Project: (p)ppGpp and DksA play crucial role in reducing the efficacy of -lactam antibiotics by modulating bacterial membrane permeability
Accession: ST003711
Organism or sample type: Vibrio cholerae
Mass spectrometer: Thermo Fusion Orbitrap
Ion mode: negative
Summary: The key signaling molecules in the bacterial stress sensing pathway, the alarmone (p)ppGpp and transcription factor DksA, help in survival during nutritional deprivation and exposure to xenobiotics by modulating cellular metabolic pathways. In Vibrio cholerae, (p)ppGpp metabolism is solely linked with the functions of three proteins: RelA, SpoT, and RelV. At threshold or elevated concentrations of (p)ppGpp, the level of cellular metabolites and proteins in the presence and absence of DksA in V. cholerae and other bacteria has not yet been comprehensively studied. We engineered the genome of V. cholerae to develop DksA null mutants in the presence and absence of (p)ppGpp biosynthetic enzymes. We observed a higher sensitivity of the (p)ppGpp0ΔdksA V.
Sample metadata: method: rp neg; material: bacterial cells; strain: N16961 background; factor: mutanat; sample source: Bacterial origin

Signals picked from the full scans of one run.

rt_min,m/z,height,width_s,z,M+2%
0.55,433.8714,1.1e4,7,-,-
0.55,330.8993,8.9e3,23,-,-
0.58,197.9632,3.4e4,7,-,-
0.64,119.9468,2.1e4,30,-,-
0.70,261.8054,3.7e4,5,-,-
0.70,199.0013,2.6e4,16,-,-
0.70,167.8367,2.3e4,12,-,-
0.70,166.8334,1.0e4,12,-,-
0.73,129.0192,3.5e4,11,-,-
0.73,385.0657,3.1e4,7,-,-
0.73,126.9049,2.1e4,9,-,-
0.73,319.0632,1.9e4,5,-,-
0.73,118.0508,1.9e4,7,-,-
0.73,284.0543,1.3e4,7,-,-
0.73,243.0277,1.1e4,11,-,-
0.73,179.8419,9.3e3,18,-,-
0.76,344.0754,3.6e4,5,-,-
0.76,235.9419,1.9e4,7,-,-
0.76,196.8949,1.8e4,7,-,-
0.76,164.8393,1.8e4,11,-,-
0.76,273.0384,1.3e4,7,-,-
0.79,166.9751,3.2e4,11,-,-
0.79,597.0964,2.8e4,11,-,-
0.79,465.9736,2.4e4,7,-,-
0.79,441.0910,1.6e4,7,-,-
0.79,143.0349,1.1e4,11,-,-
0.79,211.8309,7.9e3,12,-,-
0.82,459.0450,3.6e4,7,-,-
0.82,163.8469,3.4e4,16,-,-
0.82,260.0890,3.2e4,7,-,-
0.82,827.2682,2.6e4,7,-,-
0.82,274.1047,2.2e4,5,-,-
0.82,334.1258,2.0e4,7,-,-
0.82,142.0509,1.5e4,9,-,-
0.82,209.0667,1.4e4,7,-,-
0.82,193.0354,1.4e4,14,-,-
0.82,165.8439,1.1e4,12,-,-
0.82,177.8447,1.1e4,16,-,-
0.82,351.9975,1.1e4,7,-,-
0.82,386.0337,9.9e3,7,-,-
0.82,231.8634,9.4e3,16,-,-
0.82,302.9686,8.9e3,11,-,-
0.82,207.0511,8.2e3,65,-,-
0.85,227.1038,3.6e4,5,-,-
0.85,224.8270,3.4e4,16,-,-
0.85,222.8299,3.4e4,21,-,-
0.85,125.8730,3.4e4,12,-,-
0.85,342.0598,3.2e4,7,-,-
0.85,227.8944,3.1e4,66,-,-
0.85,103.0035,2.8e4,9,-,-
0.85,135.9018,2.4e4,99,-,-
0.85,873.2740,2.1e4,11,-,-
0.85,127.8701,2.1e4,11,-,-
0.85,142.9984,2.0e4,9,-,-
0.85,243.0988,2.0e4,5,-,-
0.85,203.8444,1.8e4,11,-,-
0.85,261.0730,1.5e4,9,-,-
0.85,226.8240,1.4e4,16,-,-
0.85,728.2108,1.3e4,5,-,-
0.85,170.8708,1.2e4,28,-,-
0.85,130.9441,1.2e4,9,-,-
0.85,181.0718,1.1e4,11,-,-
0.85,136.9097,1.1e4,34,-,-
0.85,124.8944,1.1e4,25,-,-
0.85,779.2083,1.1e4,7,-,-
0.85,658.9863,1.1e4,9,-,-
0.85,279.7673,9.1e3,7,-,-
0.85,196.9439,8.9e3,28,-,-
0.85,168.9489,8.6e3,34,-,-
0.85,277.7703,8.0e3,11,-,-
0.85,144.0301,7.9e3,11,-,-
0.85,234.8559,6.0e3,25,-,-
0.88,799.2368,3.8e4,7,-,-
0.88,93.0077,3.8e4,14,-,-
0.88,191.0197,3.0e4,12,-,-
0.88,628.0565,2.9e4,12,-,-
0.88,689.1231,2.2e4,7,-,-
0.88,122.8940,1.7e4,16,-,-
0.88,427.8772,1.0e4,14,-,-
0.88,261.8134,7.4e3,23,-,-
0.88,228.8460,6.7e3,14,-,-
0.88,175.0247,6.0e3,12,-,-
0.91,297.8501,3.7e4,9,-,-
0.91,222.9102,3.6e4,11,-,-
0.91,252.9733,3.4e4,11,-,-
0.91,261.8733,3.4e4,9,-,-
0.91,393.0442,3.1e4,11,-,-
0.91,212.9549,2.8e4,11,-,-
0.91,224.9107,2.4e4,11,-,-
0.91,180.8996,2.2e4,28,-,-
0.91,177.9126,2.2e4,12,-,-
0.91,255.8839,2.1e4,9,-,-
0.91,230.9912,1.9e4,11,-,-
0.91,164.9272,1.8e4,30,-,-
0.91,368.9996,1.7e4,35,-,-
0.91,445.0215,1.4e4,9,-,-
0.91,258.8191,1.3e4,18,-,-
0.91,283.9029,1.2e4,14,-,-
0.91,214.9519,1.2e4,7,-,-
0.91,278.8286,1.2e4,9,-,-
0.91,219.9072,1.1e4,9,-,-
0.91,276.9886,1.0e4,9,-,-
0.91,346.9765,9.5e3,9,-,-
0.91,274.9553,9.3e3,9,-,-
0.91,302.0488,8.7e3,12,-,-
0.91,183.8483,8.3e3,11,-,-
0.91,494.9937,8.1e3,19,-,-
0.91,124.8910,7.0e3,9,-,-
0.91,280.8256,6.5e3,11,-,-
0.91,270.9654,6.5e3,9,-,-
0.91,179.9097,6.4e3,9,-,-
0.91,138.8904,5.2e3,16,-,-
0.94,72.9929,2.1e4,163,-,-
0.94,253.8269,1.7e4,16,-,-
0.94,256.8221,1.6e4,19,-,-
0.94,132.9963,1.6e4,9,-,-
0.94,525.9221,6.8e3,7,-,-
0.94,252.9603,6.0e3,9,-,-
0.94,439.9064,5.5e3,7,-,-
0.94,237.8977,4.9e3,23,-,-
0.94,399.8879,3.8e3,7,-,-
0.97,310.9999,3.0e4,11,-,-
0.97,202.9778,2.3e4,11,-,-
0.97,227.9368,2.0e4,11,-,-
0.97,133.0333,1.6e4,9,-,-
0.97,103.9201,1.3e4,23,-,-
0.97,144.9597,1.2e4,9,-,-
0.97,273.9424,1.2e4,11,-,-
0.97,215.9368,1.1e4,9,-,-
0.97,475.9510,8.7e3,9,-,-
0.97,200.9892,8.4e3,9,-,-
0.97,320.9554,7.6e3,9,-,-
0.97,170.8331,7.1e3,44,-,-
0.97,238.9577,6.7e3,11,-,-
0.97,229.9991,6.6e3,9,-,-
0.97,170.9390,6.5e3,11,-,-
0.97,312.9761,5.4e3,9,-,-
0.97,295.9244,5.3e3,9,-,-
0.97,467.0033,5.2e3,7,-,-
1.00,341.9293,2.6e4,11,-,-
1.00,234.9396,2.4e4,11,-,-
1.00,299.9191,2.3e4,19,-,-
1.00,216.9667,2.1e4,11,-,-
1.00,457.0504,2.0e4,12,-,-
1.00,281.9138,1.8e4,11,-,-
1.00,340.9931,1.8e4,44,-,-
1.00,255.9290,1.5e4,11,-,-
1.00,248.9218,1.4e4,25,-,-
1.00,229.9366,1.1e4,19,-,-
1.00,236.9349,1.0e4,11,-,-
1.00,239.9739,1.0e4,11,-,-
1.00,332.9820,8.2e3,9,-,-
1.00,284.9543,6.9e3,9,-,-
1.00,143.9515,6.5e3,7,-,-
1.00,304.9828,6.2e3,7,-,-
1.00,290.9713,5.7e3,9,-,-
1.00,367.9063,5.0e3,9,-,-
1.03,114.9339,2.5e4,159,-,-
1.03,348.8593,1.4e4,149,-,-
1.03,391.0162,8.8e3,18,-,-
1.03,300.9267,7.2e3,11,-,-
1.03,211.0823,5.3e3,12,-,-
1.03,281.0452,4.0e3,11,-,-
1.05,68.9956,1.9e4,7,-,-
1.05,232.9320,1.7e4,23,-,-
1.05,297.0706,1.6e4,11,-,-
1.05,136.8629,1.2e4,11,-,-
1.05,362.8755,1.1e4,96,-,-
1.05,182.9000,8.4e3,23,-,-
1.05,145.0981,6.6e3,7,-,-
1.05,166.9961,6.3e3,12,-,-
1.08,227.1038,3.8e4,7,-,-
1.08,116.0351,3.7e4,113,-,-
1.08,260.9943,2.2e4,9,-,-
1.08,267.0964,1.7e4,7,-,-
1.08,260.9164,1.4e4,16,-,-
1.08,91.0143,1.4e4,23,-,-
1.08,155.8740,1.2e4,11,-,-
1.08,98.9557,1.1e4,101,-,-
1.08,199.8995,9.6e3,99,-,-
1.08,102.9333,8.3e3,71,-,-
1.08,141.8680,7.9e3,51,-,-
1.08,188.9331,7.5e3,81,-,-
1.08,306.9998,7.2e3,7,-,-
1.08,264.0025,6.4e3,7,-,-
1.08,309.8797,5.5e3,23,-,-
1.08,232.9446,5.2e3,18,-,-
1.08,342.8249,5.2e3,21,-,-
1.08,149.0243,3.6e3,18,-,-
1.11,119.9468,3.0e4,58,-,-
1.11,194.9243,2.4e4,55,-,-
1.11,134.8660,1.7e4,50,-,-
1.11,262.0021,9.9e3,7,-,-
1.11,317.8306,9.3e3,21,-,-
1.11,182.8967,9.2e3,16,-,-
1.11,137.8989,9.1e3,58,-,-
1.11,172.8678,8.4e3,28,-,-
1.11,328.9819,7.4e3,7,-,-
1.11,208.9317,7.1e3,55,-,-
1.11,173.5502,6.2e3,30,-,-
1.11,181.9471,5.7e3,35,-,-
1.11,148.9496,5.6e3,39,-,-
1.11,248.8873,3.2e3,16,-,-
1.14,146.0821,3.2e4,9,-,-
1.14,490.8175,2.6e4,37,-,-
1.14,148.9187,1.9e4,76,-,-
1.14,288.0840,1.7e4,11,-,-
1.14,439.0964,1.4e4,19,-,-
1.14,306.0499,1.2e4,9,-,-
1.14,291.0836,1.2e4,12,-,-
1.14,136.8629,9.7e3,9,-,-
1.14,145.9416,8.4e3,44,-,-
1.14,306.0580,6.8e3,7,-,-
1.14,576.8156,6.6e3,12,-,-
1.14,191.9315,4.7e3,16,-,-
1.14,152.9253,4.5e3,19,-,-
1.14,595.6638,4.1e3,14,-,-
1.14,274.8589,4.0e3,9,-,-
1.14,213.8732,3.9e3,16,-,-
1.17,536.8230,2.1e4,46,-,-
1.17,241.8922,1.9e4,51,-,-
1.17,242.0784,1.9e4,11,-,-
1.17,118.9267,1.6e4,142,-,-
1.17,248.0971,1.4e4,16,-,-
1.17,189.9315,1.3e4,96,-,-
1.17,347.0401,1.2e4,21,-,-
1.17,187.8735,1.2e4,14,-,-
1.17,102.9486,1.0e4,97,-,-
1.17,245.0780,8.4e3,14,-,-
1.17,146.9611,8.4e3,23,-,-
1.17,294.0833,6.6e3,16,-,-
1.17,437.9060,6.0e3,37,-,-
1.17,223.8395,5.7e3,21,-,-
1.17,311.0499,5.2e3,9,-,-
1.17,117.9357,4.1e3,14,-,-
1.17,177.9569,3.8e3,28,-,-
1.20,286.0172,3.0e4,9,-,-
1.20,197.9024,2.9e4,103,-,-
1.20,391.9005,2.5e4,48,-,-
1.20,133.0154,2.4e4,7,-,-
1.20,187.0724,2.2e4,12,-,-
1.20,221.9469,2.1e4,35,-,-
1.20,144.9233,1.9e4,97,-,-
1.20,196.0476,1.9e4,9,-,-
1.20,186.0188,1.8e4,9,-,-
1.20,340.9702,1.4e4,7,-,-
1.20,241.8827,1.4e4,87,-,-
1.20,151.0390,1.3e4,11,-,-
1.20,208.0008,1.3e4,7,-,-
1.20,99.9256,1.2e4,122,-,-
1.20,554.8336,9.6e3,51,-,-
1.20,144.9432,7.0e3,44,-,-
1.20,262.9119,6.1e3,110,-,-
1.20,116.9207,5.8e3,23,-,-
1.20,350.8583,4.5e3,14,-,-
1.20,338.8592,4.4e3,16,-,-
1.20,196.8849,4.2e3,9,-,-
1.20,135.0302,3.9e3,16,-,-
1.20,94.9948,3.2e3,16,-,-
1.23,258.9508,2.9e4,9,-,-
1.23,257.0435,2.7e4,11,-,-
1.23,112.0169,2.0e4,9,-,-
1.23,149.0454,1.8e4,12,-,-
1.23,179.0074,1.4e4,9,-,-
1.23,297.9536,1.4e4,7,-,-
1.23,365.9894,1.4e4,9,-,-
1.23,260.9463,1.2e4,9,-,-
1.23,173.9261,1.2e4,156,-,-
1.23,212.9452,1.2e4,7,-,-
1.23,259.0405,9.9e3,9,-,-
1.23,146.9966,8.5e3,7,-,-
1.23,320.8644,7.8e3,48,-,-
1.23,179.9811,5.2e3,50,-,-
1.23,459.8879,4.6e3,21,-,-
1.23,409.0516,3.3e3,12,-,-
1.26,204.9935,1.6e4,7,-,-
1.26,130.0508,1.3e4,41,-,-
1.26,189.0517,1.1e4,9,-,-
1.26,185.0567,7.7e3,12,-,-
1.26,159.1026,4.5e3,41,-,-
1.26,190.8883,4.1e3,48,-,-
1.29,213.8893,3.7e4,7,-,-
1.29,146.9829,2.6e4,7,-,-
1.29,215.8864,2.1e4,9,-,-
1.29,414.0435,2.0e4,18,-,-
1.29,163.9412,2.0e4,27,-,-
1.29,188.9492,1.6e4,7,-,-
1.29,283.9294,1.5e4,7,-,-
1.29,190.9496,1.3e4,7,-,-
1.29,198.9364,1.2e4,131,-,-
1.29,229.9525,1.1e4,7,-,-
1.29,301.9347,1.0e4,11,-,-
1.29,114.0195,7.3e3,19,-,-
1.29,347.0530,6.9e3,14,-,-
1.29,273.9007,6.6e3,7,-,-
1.29,444.9731,6.2e3,14,-,-
1.29,273.9661,4.6e3,18,-,-
1.29,91.2349,4.2e3,11,-,-
1.29,257.8567,4.0e3,28,-,-
1.29,90.7729,4.0e3,16,-,-
1.32,328.0586,2.5e4,11,-,-
1.32,269.0757,1.9e4,18,-,-
1.32,283.0550,8.2e3,12,-,-
1.32,346.0108,6.6e3,14,-,-
1.32,428.9589,4.3e3,11,-,-
1.32,161.8756,3.8e3,28,-,-
1.35,216.0313,3.1e4,9,-,-
1.35,234.0620,2.6e4,14,-,-
1.35,292.9664,2.5e4,7,-,-
1.35,90.9926,1.7e4,27,-,-
1.35,689.1232,1.0e4,14,-,-
1.35,295.9738,8.3e3,12,-,-
1.35,242.0283,8.2e3,16,-,-
1.35,249.0552,7.1e3,11,-,-
1.35,298.0700,5.8e3,9,-,-
1.35,259.0188,4.9e3,12,-,-
1.38,325.0890,2.2e4,11,-,-
1.38,166.0509,1.8e4,11,-,-
1.38,308.0989,1.7e4,14,-,-
1.38,185.8657,7.8e3,48,-,-
1.38,369.9220,7.0e3,12,-,-
1.38,284.8383,6.4e3,78,-,-
1.38,302.8989,6.0e3,87,-,-
1.38,218.0671,4.8e3,9,-,-
1.38,143.8650,4.6e3,44,-,-
1.38,212.8847,3.7e3,19,-,-
1.41,294.8922,3.6e4,9,-,-
1.41,267.9551,3.5e4,9,-,-
1.41,269.9556,3.3e4,9,-,-
1.41,251.9828,3.2e4,9,-,-
1.41,257.9998,2.9e4,9,-,-
1.41,256.0045,2.7e4,7,-,-
1.41,134.8647,2.5e4,51,-,-
1.41,302.9240,2.4e4,9,-,-
1.41,283.9995,2.2e4,7,-,-
1.41,333.9819,2.2e4,9,-,-
1.41,308.9584,2.2e4,9,-,-
1.41,352.9064,2.0e4,9,-,-
1.41,362.9353,2.0e4,7,-,-
1.41,380.9403,1.9e4,9,-,-
1.41,286.8606,1.8e4,7,-,-
1.41,240.9240,1.8e4,9,-,-
1.41,197.8898,1.7e4,23,-,-
1.41,221.9501,1.6e4,9,-,-
1.41,250.9529,1.5e4,7,-,-
1.41,271.9510,1.4e4,7,-,-
1.41,91.0135,1.4e4,39,-,-
1.41,274.9166,1.3e4,7,-,-
1.41,335.9426,1.2e4,7,-,-
1.41,700.0778,1.1e4,18,-,-
1.41,181.9804,1.1e4,9,-,-
1.41,286.9458,1.1e4,9,-,-
1.41,224.9088,1.0e4,23,-,-
1.41,325.9871,9.9e3,7,-,-
1.41,257.9263,8.9e3,9,-,-
1.41,282.8413,8.9e3,44,-,-
1.41,448.9277,8.7e3,7,-,-
1.41,319.9703,7.9e3,9,-,-
1.41,261.9423,7.7e3,14,-,-
1.41,123.0212,7.7e3,16,-,-
1.41,118.0508,6.9e3,11,-,-
1.41,376.9455,6.1e3,7,-,-
1.41,731.0073,5.7e3,14,-,-
1.41,141.0555,4.8e3,11,-,-
1.41,248.0777,4.7e3,14,-,-
1.41,213.8831,4.2e3,42,-,-
1.44,129.0192,3.2e4,14,-,-
1.44,303.9359,1.8e4,9,-,-
1.44,216.8771,1.8e4,27,-,-
1.44,242.8875,1.1e4,37,-,-
1.44,232.8587,1.0e4,64,-,-
1.44,186.8976,9.0e3,23,-,-
1.44,234.8558,6.5e3,57,-,-
1.44,159.8785,6.3e3,30,-,-
1.44,199.8869,5.0e3,154,-,-
1.44,161.9135,4.5e3,12,-,-
1.44,124.0402,4.2e3,37,-,-
1.44,209.9268,3.5e3,19,-,-
1.44,217.8501,3.3e3,14,-,-
1.47,315.8335,1.2e4,42,-,-
1.47,136.8630,1.2e4,25,-,-
1.47,261.8511,1.1e4,92,-,-
1.47,101.9408,9.2e3,89,-,-
1.47,184.9159,8.7e3,76,-,-
1.47,153.8998,5.2e3,67,-,-
1.47,159.8867,5.1e3,19,-,-
1.47,246.8645,4.7e3,168,-,-
1.47,291.8651,4.0e3,28,-,-
1.50,205.9359,1.7e4,175,-,-
1.50,241.8991,1.5e4,27,-,-
1.50,309.8565,1.3e4,85,-,-
1.50,91.0118,1.0e4,74,-,-
1.50,245.9470,9.8e3,19,-,-
1.50,287.9415,6.1e3,12,-,-
1.50,307.8959,5.7e3,62,-,-
1.50,168.8362,4.0e3,19,-,-
1.50,250.9210,4.0e3,23,-,-
1.50,306.9271,3.3e3,11,-,-
1.53,156.0301,2.2e4,11,-,-
1.53,357.9243,1.3e4,14,-,-
